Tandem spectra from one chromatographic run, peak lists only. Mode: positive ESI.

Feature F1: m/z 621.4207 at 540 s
{x=118.0938 y=39.99, x=199.1472 y=44.98, x=210.1128 y=48.33, x=215.1397 y=41.67, x=231.1932 y=39.99, x=233.1896 y=39.99, x=271.2215 y=39.99, x=283.2740 y=50.00, x=309.2798 y=98.33, x=321.2032 y=46.66, x=337.1054 y=44.98, x=618.4428 y=85.01, x=619.4379 y=100.00, x=619.5229 y=74.97}

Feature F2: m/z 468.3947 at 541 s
{x=97.0609 y=6.45, x=107.0871 y=11.46, x=131.0848 y=9.07, x=149.1288 y=10.02, x=159.1165 y=8.36, x=175.0148 y=14.09, x=177.1263 y=36.74, x=178.1283 y=8.11, x=193.0272 y=6.68, x=195.1368 y=100.00, x=196.1392 y=35.33, x=433.3705 y=9.55, x=451.3817 y=11.69, x=466.3719 y=7.64}

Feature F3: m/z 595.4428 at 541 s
{x=173.1517 y=100.00, x=188.1221 y=50.75, x=243.1733 y=55.08, x=255.1525 y=49.28, x=279.1949 y=91.34, x=296.1966 y=81.17, x=298.7450 y=44.95, x=324.2900 y=56.53, x=409.3478 y=58.00, x=575.4428 y=68.11, x=580.5333 y=47.83, x=592.4610 y=87.00, x=593.3674 y=55.08, x=593.5106 y=82.61}

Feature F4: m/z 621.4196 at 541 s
{x=109.1045 y=97.79, x=141.1098 y=52.17, x=147.1168 y=58.67, x=231.1991 y=54.33, x=270.2270 y=58.67, x=298.7408 y=50.00, x=309.2794 y=86.92, x=310.2814 y=60.87, x=405.3362 y=50.00, x=562.4068 y=56.50, x=618.4388 y=78.25, x=618.4683 y=63.04, x=619.4466 y=100.00, x=619.5223 y=93.46}

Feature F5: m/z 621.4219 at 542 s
{x=117.0927 y=39.13, x=173.1525 y=59.15, x=203.1654 y=35.67, x=231.1906 y=41.73, x=243.1765 y=60.03, x=255.1545 y=38.28, x=272.2007 y=46.95, x=309.2783 y=56.54, x=327.7569 y=41.73, x=583.4352 y=43.49, x=606.5432 y=47.83, x=618.4377 y=62.63, x=619.4461 y=100.00, x=619.5285 y=36.52}

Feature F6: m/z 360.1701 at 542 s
{x=105.0331 y=28.20, x=163.0748 y=100.00, x=164.0780 y=14.53}

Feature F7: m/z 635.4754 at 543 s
{x=117.0903 y=29.94, x=231.1949 y=36.49, x=283.2584 y=86.85, x=327.7643 y=27.74, x=493.3488 y=28.47, x=617.4493 y=31.39, x=626.9722 y=78.85, x=627.4724 y=100.00, x=627.9859 y=37.24, x=632.4488 y=46.73, x=632.4941 y=38.70, x=632.5732 y=56.94, x=633.4415 y=44.52, x=633.4755 y=40.88}

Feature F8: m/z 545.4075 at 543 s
{x=121.0615 y=7.29, x=130.0717 y=6.71, x=163.0718 y=7.29, x=182.1214 y=7.29, x=195.1305 y=6.71, x=247.1301 y=6.99, x=250.1994 y=7.87, x=261.1421 y=9.04, x=279.2664 y=6.12, x=305.0427 y=7.87, x=337.0917 y=15.16, x=543.3674 y=6.99, x=543.4042 y=9.62, x=545.4146 y=100.00}

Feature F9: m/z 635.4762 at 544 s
{x=117.0928 y=28.42, x=173.1521 y=35.51, x=269.7230 y=39.88, x=283.2621 y=54.08, x=298.7401 y=26.22, x=619.4340 y=26.77, x=626.9742 y=100.00, x=627.4789 y=63.41, x=627.9830 y=51.36, x=628.4838 y=38.25, x=629.4476 y=40.44, x=632.5831 y=34.96, x=633.4186 y=32.25, x=633.4660 y=27.88}

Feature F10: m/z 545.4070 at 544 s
{x=115.0779 y=52.10, x=145.0974 y=56.27, x=153.0844 y=60.44, x=181.0497 y=52.10, x=261.1443 y=100.00, x=263.1720 y=50.00, x=267.2678 y=47.93, x=283.2608 y=60.44, x=299.2988 y=47.93, x=338.2382 y=54.17, x=510.4398 y=56.27, x=528.8166 y=52.10, x=529.4066 y=47.93, x=543.3888 y=70.84}

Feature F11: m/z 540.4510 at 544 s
{x=109.0654 y=12.32, x=121.1018 y=13.49, x=145.1007 y=17.00, x=151.0743 y=100.00, x=163.1109 y=26.68, x=181.1234 y=11.73, x=203.1368 y=11.73, x=221.1521 y=60.40, x=222.1550 y=9.39, x=239.1624 y=61.87, x=240.1642 y=14.07, x=524.4276 y=10.85, x=537.4053 y=9.97, x=538.4385 y=15.25}

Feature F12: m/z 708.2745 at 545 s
{x=365.1352 y=100.00, x=366.1381 y=23.58}

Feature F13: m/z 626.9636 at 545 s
{x=149.1000 y=15.32, x=173.1530 y=33.33, x=175.1335 y=15.32, x=231.1942 y=21.84, x=241.1952 y=16.48, x=269.7168 y=31.03, x=277.2134 y=19.15, x=289.2321 y=18.77, x=298.7392 y=17.24, x=423.3599 y=41.38, x=424.3675 y=15.32, x=619.4479 y=14.56, x=625.1324 y=14.94, x=626.9728 y=100.00}

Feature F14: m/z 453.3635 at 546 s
{x=95.0847 y=23.29, x=109.1013 y=30.57, x=123.1135 y=28.14, x=137.1312 y=33.47, x=175.0137 y=29.61, x=179.1785 y=20.87, x=191.1780 y=23.29, x=203.1781 y=40.78, x=215.1801 y=23.79, x=243.2094 y=36.41, x=261.1812 y=22.81, x=263.1959 y=54.85, x=273.1829 y=32.52, x=393.3507 y=100.00}

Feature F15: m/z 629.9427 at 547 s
{x=115.1096 y=43.99, x=117.0898 y=39.43, x=173.1532 y=86.33, x=231.1945 y=34.86, x=233.1735 y=38.18, x=269.7186 y=22.41, x=272.1955 y=28.64, x=283.2617 y=58.11, x=284.2654 y=28.22, x=289.2365 y=26.56, x=411.3632 y=38.60, x=626.9786 y=35.69, x=627.4763 y=100.00, x=627.9728 y=46.90}

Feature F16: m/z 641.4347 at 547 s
{x=115.1122 y=5.91, x=173.1528 y=8.80, x=214.1538 y=4.29, x=629.4626 y=13.32, x=637.9661 y=100.00, x=638.4669 y=96.73, x=638.5422 y=8.64, x=638.9678 y=63.87, x=639.4696 y=13.76}

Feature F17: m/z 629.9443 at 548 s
{x=115.1122 y=40.75, x=173.1526 y=92.58, x=214.1531 y=36.21, x=231.1945 y=34.99, x=272.1949 y=44.85, x=283.2626 y=75.29, x=284.2646 y=52.25, x=298.7406 y=34.57, x=301.2168 y=37.87, x=327.7621 y=45.68, x=411.3593 y=42.80, x=626.9714 y=100.00, x=627.4768 y=91.75, x=627.9740 y=51.42}

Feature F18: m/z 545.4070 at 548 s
{x=109.9764 y=65.72, x=111.0821 y=71.43, x=204.1527 y=65.72, x=261.1433 y=100.00, x=267.1539 y=62.85, x=278.2537 y=74.31, x=280.2372 y=65.72, x=299.1747 y=65.72, x=300.2624 y=71.43, x=313.7429 y=65.72, x=347.2296 y=65.72, x=353.8591 y=62.85, x=366.6587 y=62.85, x=543.4006 y=85.73}

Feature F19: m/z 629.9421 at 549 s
{x=115.1101 y=45.75, x=173.1519 y=57.57, x=174.1562 y=24.72, x=233.1689 y=25.10, x=243.1718 y=28.05, x=269.7202 y=17.35, x=272.1979 y=19.92, x=283.2629 y=67.53, x=345.2024 y=19.56, x=347.2768 y=28.78, x=411.3574 y=31.01, x=626.9742 y=100.00, x=627.4774 y=50.93, x=627.9741 y=69.73}

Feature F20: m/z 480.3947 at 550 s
{x=96.9571 y=7.07, x=111.0418 y=27.66, x=112.0451 y=9.64, x=113.1324 y=7.40, x=137.0606 y=7.40, x=141.1139 y=11.25, x=161.0941 y=16.39, x=179.1059 y=100.00, x=180.1091 y=12.22, x=311.2861 y=12.87, x=431.8459 y=8.68, x=440.2612 y=9.64, x=441.3716 y=8.04, x=465.3936 y=9.97}

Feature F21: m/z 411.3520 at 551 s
{x=119.0854 y=54.75, x=134.1044 y=50.00, x=162.0983 y=59.53, x=168.0936 y=54.75, x=174.1322 y=52.36, x=181.0683 y=54.75, x=191.1819 y=80.94, x=203.1767 y=52.36, x=215.1426 y=52.36, x=307.1503 y=54.75, x=366.3656 y=54.75, x=408.3640 y=52.36, x=409.3329 y=100.00, x=409.3839 y=100.00}

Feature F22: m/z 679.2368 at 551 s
{x=283.2606 y=24.46, x=284.2661 y=11.70, x=337.1042 y=70.90, x=338.1054 y=11.70, x=365.1354 y=100.00, x=366.1379 y=29.08, x=368.1426 y=4.97, x=663.4539 y=5.44, x=676.6033 y=13.48, x=677.4683 y=4.85, x=677.5345 y=5.20, x=677.6143 y=4.97}

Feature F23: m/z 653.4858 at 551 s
{x=119.0862 y=8.97, x=135.1194 y=8.97, x=267.1521 y=7.44, x=311.2959 y=7.22, x=329.1982 y=9.41, x=335.2263 y=9.19, x=337.1033 y=100.00, x=338.1085 y=22.31, x=361.2360 y=18.16, x=365.1339 y=10.06, x=371.2420 y=13.13, x=379.2515 y=9.19, x=650.4568 y=7.88, x=651.5243 y=21.01}

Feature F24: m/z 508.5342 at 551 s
{x=95.0850 y=7.14, x=102.0898 y=6.00, x=177.1253 y=6.57, x=214.2192 y=7.43, x=221.1505 y=7.43, x=256.2631 y=12.85, x=257.2631 y=6.57, x=259.0405 y=6.85, x=259.2293 y=8.57, x=265.1689 y=6.29, x=284.2976 y=10.00, x=470.3737 y=7.43, x=506.3817 y=12.00, x=508.5417 y=100.00}

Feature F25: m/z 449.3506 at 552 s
{x=121.0986 y=31.82, x=195.1206 y=31.82, x=263.0880 y=30.31, x=267.1474 y=31.82, x=280.9899 y=30.31, x=307.1503 y=31.82, x=310.2663 y=31.82, x=319.2215 y=36.39, x=365.1330 y=100.00, x=381.1126 y=34.85, x=407.3376 y=48.50, x=435.3733 y=34.85, x=439.7942 y=37.88, x=447.3227 y=30.31}

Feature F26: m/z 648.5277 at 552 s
{x=117.0923 y=9.83, x=175.1302 y=15.17, x=233.1732 y=10.25, x=255.2371 y=8.54, x=283.2672 y=11.32, x=323.2937 y=25.22, x=324.2947 y=10.25, x=337.1014 y=100.00, x=338.1089 y=19.87, x=361.2310 y=16.24, x=631.5129 y=13.67, x=645.4633 y=23.72, x=646.4061 y=8.54, x=648.5308 y=23.07}

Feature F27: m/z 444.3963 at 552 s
{x=95.0811 y=5.66, x=107.0686 y=4.93, x=121.0997 y=5.17, x=136.0059 y=5.91, x=141.1098 y=5.42, x=141.1618 y=5.91, x=142.1201 y=5.66, x=163.1336 y=5.91, x=175.9603 y=5.17, x=235.9056 y=5.42, x=307.1852 y=5.91, x=309.2774 y=100.00, x=310.2796 y=24.13, x=337.1017 y=5.42}

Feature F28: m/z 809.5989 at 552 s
{x=133.0857 y=12.13, x=173.1536 y=23.67, x=223.1358 y=13.61, x=283.2621 y=43.80, x=284.2627 y=13.90, x=285.2685 y=9.47, x=365.1358 y=33.72, x=366.1349 y=26.93, x=805.5524 y=13.32, x=806.5862 y=23.38, x=806.6509 y=14.20, x=807.5541 y=14.50, x=807.6052 y=11.24, x=809.6080 y=100.00}

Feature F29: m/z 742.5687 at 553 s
{x=94.0633 y=11.08, x=262.2519 y=81.45, x=263.2527 y=16.47, x=309.2773 y=11.08, x=485.2836 y=20.06, x=544.5105 y=15.27, x=545.5073 y=17.37, x=562.5164 y=69.78, x=563.5220 y=30.83, x=662.4942 y=13.17, x=724.5702 y=100.00, x=725.5754 y=58.40, x=726.5781 y=17.07, x=742.5792 y=15.56}

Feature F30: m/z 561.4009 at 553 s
{x=93.0718 y=37.72, x=105.0315 y=34.44, x=150.1003 y=42.63, x=255.2298 y=73.77, x=256.2324 y=39.35, x=257.2421 y=39.35, x=260.1777 y=36.07, x=269.2445 y=100.00, x=277.2142 y=55.77, x=291.2736 y=36.07, x=366.7577 y=37.72, x=415.3482 y=41.00, x=545.5148 y=41.00, x=559.3928 y=98.37}

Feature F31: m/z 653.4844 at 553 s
{x=147.1169 y=8.33, x=231.1992 y=5.92, x=233.1753 y=10.96, x=261.0956 y=7.02, x=283.2610 y=9.21, x=307.1503 y=5.70, x=311.2955 y=11.40, x=313.1973 y=15.58, x=335.2172 y=5.92, x=337.1029 y=100.00, x=338.1075 y=24.78, x=339.1096 y=8.33, x=371.2427 y=16.22, x=651.5017 y=7.68}

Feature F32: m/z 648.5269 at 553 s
{x=117.0898 y=10.94, x=141.1115 y=11.45, x=153.0941 y=7.12, x=243.1800 y=6.87, x=255.2266 y=7.12, x=284.2728 y=6.87, x=323.2894 y=13.75, x=337.1024 y=100.00, x=338.1078 y=18.58, x=395.3610 y=9.67, x=593.5297 y=7.89, x=631.5157 y=18.58, x=645.4733 y=11.96, x=646.5417 y=9.16}

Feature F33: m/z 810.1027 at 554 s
{x=115.1114 y=15.09, x=117.0904 y=21.80, x=173.1510 y=28.31, x=231.1949 y=9.22, x=233.1743 y=10.06, x=283.2620 y=49.90, x=284.2681 y=10.69, x=289.2333 y=7.54, x=365.1333 y=52.83, x=366.1282 y=11.53, x=807.5541 y=16.35, x=807.5903 y=7.76, x=808.5394 y=13.00, x=810.1118 y=100.00}

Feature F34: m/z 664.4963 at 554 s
{x=115.1100 y=34.79, x=117.0896 y=41.30, x=173.1516 y=76.09, x=233.1441 y=32.62, x=291.1583 y=46.74, x=365.1314 y=50.00, x=621.4473 y=41.30, x=627.5158 y=31.53, x=656.4943 y=100.00, x=661.3791 y=32.62, x=661.5338 y=36.97, x=662.4656 y=45.67, x=662.5370 y=88.05, x=662.9927 y=35.90}

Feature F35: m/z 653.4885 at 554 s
{x=173.1505 y=16.26, x=231.1962 y=8.98, x=283.2666 y=11.41, x=297.1674 y=23.79, x=311.2952 y=8.74, x=337.1042 y=100.00, x=338.1046 y=32.52, x=361.2393 y=29.61, x=371.2412 y=10.19, x=379.2469 y=23.55, x=380.2426 y=10.93, x=411.3605 y=26.22, x=412.3643 y=12.87, x=651.5278 y=14.81}

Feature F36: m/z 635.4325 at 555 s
{x=173.1576 y=16.15, x=199.1753 y=10.38, x=203.1625 y=10.38, x=214.1617 y=11.15, x=233.1785 y=10.38, x=243.1781 y=16.15, x=283.2621 y=100.00, x=289.2312 y=12.30, x=298.7314 y=14.23, x=423.3687 y=11.54, x=433.3495 y=16.92, x=632.5789 y=30.00, x=633.4843 y=20.00, x=633.5793 y=25.00}

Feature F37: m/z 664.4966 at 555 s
{x=173.1525 y=80.39, x=175.1325 y=46.39, x=233.1777 y=57.72, x=269.2452 y=41.22, x=283.2641 y=43.31, x=365.1335 y=51.53, x=552.3250 y=42.28, x=655.9970 y=84.56, x=656.4952 y=100.00, x=657.0031 y=90.72, x=661.4795 y=92.78, x=661.5387 y=41.22, x=662.1701 y=57.72, x=662.5070 y=57.72}

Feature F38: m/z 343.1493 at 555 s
{x=105.0334 y=53.81, x=106.0346 y=16.61, x=128.0681 y=6.98, x=144.9833 y=8.31, x=149.0548 y=6.65, x=163.0745 y=100.00, x=164.0773 y=16.94, x=165.0761 y=4.98, x=177.1227 y=7.64, x=301.1486 y=6.65, x=307.1852 y=6.31, x=310.2138 y=6.98, x=341.2577 y=10.63, x=341.3679 y=7.97}

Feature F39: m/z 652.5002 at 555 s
{x=159.1169 y=11.04, x=193.1193 y=9.00, x=209.1148 y=9.41, x=283.2615 y=12.07, x=323.2865 y=15.33, x=337.1033 y=100.00, x=337.1712 y=10.22, x=338.1089 y=15.33, x=361.2367 y=31.91, x=379.2455 y=23.11, x=380.2510 y=9.20, x=411.3578 y=18.60, x=649.4750 y=11.86, x=650.4914 y=9.00}

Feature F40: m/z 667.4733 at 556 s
{x=115.1107 y=6.26, x=117.0909 y=7.55, x=173.1531 y=17.49, x=175.1297 y=12.52, x=231.1940 y=11.88, x=356.7824 y=8.03, x=365.1336 y=7.70, x=651.4907 y=6.74, x=655.9962 y=12.52, x=656.4971 y=24.88, x=658.4741 y=8.50, x=664.5099 y=100.00, x=665.0106 y=98.54, x=665.5146 y=36.12}

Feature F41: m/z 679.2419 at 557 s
{x=173.1530 y=4.76, x=283.2631 y=15.99, x=284.2668 y=8.05, x=337.1044 y=66.80, x=338.1103 y=13.04, x=365.1353 y=100.00, x=366.1404 y=25.17, x=367.1361 y=6.69, x=389.2660 y=4.42, x=663.4495 y=5.67, x=665.4743 y=5.10, x=676.6061 y=7.60, x=677.4896 y=7.48, x=677.6107 y=8.73}

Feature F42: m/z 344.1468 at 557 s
{x=91.0479 y=6.26, x=105.0328 y=57.57, x=106.0351 y=9.88, x=133.1002 y=4.82, x=163.0744 y=100.00, x=164.0757 y=11.57, x=225.1719 y=5.78, x=293.2111 y=9.88, x=294.2128 y=4.82, x=301.1348 y=5.30, x=309.2074 y=5.06, x=320.0819 y=5.30, x=341.2674 y=8.67, x=342.2758 y=5.06}

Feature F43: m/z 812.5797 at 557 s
{x=115.1125 y=16.24, x=117.0888 y=8.06, x=173.1547 y=30.26, x=174.1543 y=9.64, x=175.1337 y=8.45, x=231.1917 y=7.66, x=233.1761 y=10.70, x=283.2634 y=12.15, x=284.2651 y=7.13, x=365.1357 y=11.23, x=809.6129 y=82.41, x=810.1147 y=100.00, x=810.6146 y=52.03, x=812.5918 y=84.39}

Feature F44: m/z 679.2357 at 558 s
{x=199.1660 y=4.80, x=283.2626 y=13.98, x=284.2656 y=5.79, x=298.7416 y=4.91, x=337.1024 y=54.15, x=338.1073 y=7.64, x=361.2379 y=6.77, x=365.1337 y=100.00, x=366.1374 y=33.08, x=367.1391 y=5.57, x=676.6111 y=15.28, x=677.4561 y=6.66, x=677.4938 y=6.55, x=677.6093 y=6.77}

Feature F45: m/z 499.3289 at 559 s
{x=97.0688 y=70.59, x=125.0605 y=73.56, x=129.0690 y=55.88, x=154.0969 y=61.76, x=196.1370 y=61.76, x=223.2397 y=61.76, x=271.1986 y=58.82, x=293.2075 y=58.82, x=320.8719 y=67.68, x=323.3268 y=67.68, x=353.0779 y=61.76, x=365.1375 y=100.00, x=482.1053 y=85.33, x=496.3872 y=58.82}

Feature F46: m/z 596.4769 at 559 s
{x=107.0864 y=8.84, x=125.0595 y=9.07, x=139.1128 y=9.07, x=153.0900 y=13.61, x=155.1071 y=8.39, x=183.1007 y=31.52, x=195.1019 y=17.46, x=213.1108 y=28.56, x=277.1777 y=26.76, x=295.1891 y=100.00, x=296.1934 y=23.80, x=297.1896 y=8.62, x=593.5050 y=9.98, x=594.4296 y=10.88}

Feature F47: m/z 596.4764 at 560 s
{x=139.1098 y=18.63, x=151.1096 y=9.69, x=153.0891 y=11.48, x=167.1071 y=12.50, x=169.0835 y=11.48, x=183.1007 y=51.81, x=195.1009 y=25.00, x=213.1119 y=27.05, x=277.1790 y=44.38, x=295.1895 y=100.00, x=296.1925 y=29.86, x=593.4972 y=13.77, x=594.5208 y=9.69, x=596.4734 y=10.97}

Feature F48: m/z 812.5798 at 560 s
{x=115.1101 y=8.69, x=117.0906 y=7.41, x=173.1518 y=22.01, x=231.1968 y=8.26, x=233.1735 y=6.34, x=283.2630 y=11.82, x=284.2625 y=5.91, x=337.1019 y=5.63, x=365.1355 y=17.38, x=499.3398 y=9.40, x=801.5966 y=4.77, x=809.6160 y=64.40, x=810.1164 y=100.00, x=810.6155 y=56.84}

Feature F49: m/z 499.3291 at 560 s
{x=106.0323 y=59.48, x=143.0674 y=75.68, x=150.1272 y=51.35, x=253.2147 y=51.35, x=261.1181 y=62.19, x=265.1398 y=62.19, x=283.1702 y=45.94, x=365.1229 y=64.84, x=372.8290 y=59.48, x=423.3198 y=54.06, x=451.3645 y=59.48, x=483.4100 y=48.65, x=496.3840 y=64.84, x=497.4067 y=100.00}

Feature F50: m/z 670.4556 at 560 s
{x=115.1124 y=4.46, x=117.0895 y=4.81, x=173.1522 y=8.59, x=214.1546 y=4.30, x=658.4715 y=5.95, x=658.9761 y=5.32, x=666.9875 y=93.90, x=667.4888 y=100.00, x=667.9909 y=56.05, x=668.4897 y=20.10}

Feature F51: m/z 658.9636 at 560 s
{x=115.1106 y=34.25, x=173.1533 y=100.00, x=231.1944 y=27.88, x=269.7186 y=28.69, x=270.2199 y=35.06, x=272.2000 y=37.06, x=283.2625 y=28.69, x=307.2609 y=28.69, x=309.2773 y=74.12, x=356.7801 y=25.10, x=655.5039 y=24.30, x=655.9957 y=74.51, x=656.4927 y=91.65, x=656.9989 y=50.98}

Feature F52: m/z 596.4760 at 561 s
{x=125.0952 y=6.76, x=126.1003 y=6.65, x=167.1043 y=6.19, x=183.1015 y=7.10, x=195.1005 y=22.68, x=259.1692 y=9.05, x=277.1780 y=29.32, x=278.1855 y=10.54, x=293.1780 y=5.61, x=295.1890 y=100.00, x=296.1940 y=16.15, x=411.3591 y=28.08, x=412.3630 y=9.28, x=594.5118 y=5.73}

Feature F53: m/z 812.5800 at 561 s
{x=115.1119 y=8.27, x=117.0913 y=15.59, x=173.1533 y=26.93, x=175.1308 y=5.05, x=231.1937 y=7.61, x=283.2614 y=9.30, x=337.1044 y=8.27, x=365.1390 y=7.32, x=499.3360 y=6.29, x=801.1027 y=5.49, x=809.6121 y=57.23, x=810.1160 y=100.00, x=810.5420 y=6.00, x=810.6146 y=35.35}

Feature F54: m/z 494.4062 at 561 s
{x=99.0432 y=11.30, x=104.0638 y=10.14, x=105.0329 y=23.47, x=105.0692 y=15.08, x=131.0848 y=8.40, x=133.1008 y=20.00, x=163.0749 y=33.03, x=164.0795 y=17.40, x=175.1107 y=44.63, x=177.1094 y=12.76, x=193.1216 y=100.00, x=194.1245 y=38.26, x=297.2769 y=44.92, x=298.2782 y=21.45}

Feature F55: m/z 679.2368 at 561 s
{x=199.1703 y=4.61, x=283.2622 y=7.69, x=337.1029 y=58.69, x=338.1075 y=15.30, x=365.1349 y=100.00, x=366.1392 y=24.45, x=677.4484 y=4.04, x=677.5316 y=4.04}

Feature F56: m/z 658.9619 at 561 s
{x=115.1106 y=46.15, x=173.1525 y=78.99, x=231.1950 y=62.05, x=233.1716 y=42.56, x=269.7201 y=38.96, x=272.1967 y=32.81, x=301.2182 y=32.81, x=309.2767 y=92.81, x=310.2825 y=49.75, x=330.2391 y=47.16, x=401.2299 y=43.60, x=655.9953 y=78.99, x=656.4990 y=100.00, x=656.9974 y=40.00}

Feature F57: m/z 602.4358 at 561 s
{x=109.0998 y=5.71, x=141.0659 y=5.86, x=199.1528 y=5.11, x=261.1085 y=5.26, x=297.2761 y=6.46, x=298.7416 y=4.65, x=317.1729 y=16.37, x=365.1342 y=8.41, x=366.1452 y=7.96, x=411.3601 y=100.00, x=412.3626 y=54.20, x=413.3629 y=6.01, x=599.4477 y=4.50, x=602.4427 y=16.52}

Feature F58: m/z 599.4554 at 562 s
{x=195.1002 y=4.10, x=277.1789 y=8.19, x=278.1788 y=4.50, x=295.1885 y=14.77, x=296.1931 y=5.18, x=411.3615 y=100.00, x=412.3636 y=42.50, x=413.3691 y=5.98}

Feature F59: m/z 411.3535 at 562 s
{x=91.0536 y=52.37, x=97.1021 y=42.85, x=107.0851 y=65.06, x=149.1335 y=50.80, x=159.1217 y=36.51, x=237.1624 y=38.11, x=251.0491 y=44.45, x=257.2198 y=34.90, x=285.2533 y=39.68, x=349.1032 y=34.90, x=373.2437 y=41.28, x=379.2365 y=38.11, x=409.3790 y=100.00, x=409.4255 y=44.45}

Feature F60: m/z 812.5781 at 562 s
{x=115.1104 y=7.50, x=117.0900 y=9.98, x=173.1533 y=16.49, x=175.1316 y=4.53, x=233.1756 y=4.90, x=283.2615 y=15.06, x=284.2640 y=5.70, x=809.6146 y=84.52, x=809.6893 y=10.35, x=810.1146 y=100.00, x=810.6184 y=44.38}

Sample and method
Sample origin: Homo sapiens
Instrument: maXis
Material: skin swab
Study: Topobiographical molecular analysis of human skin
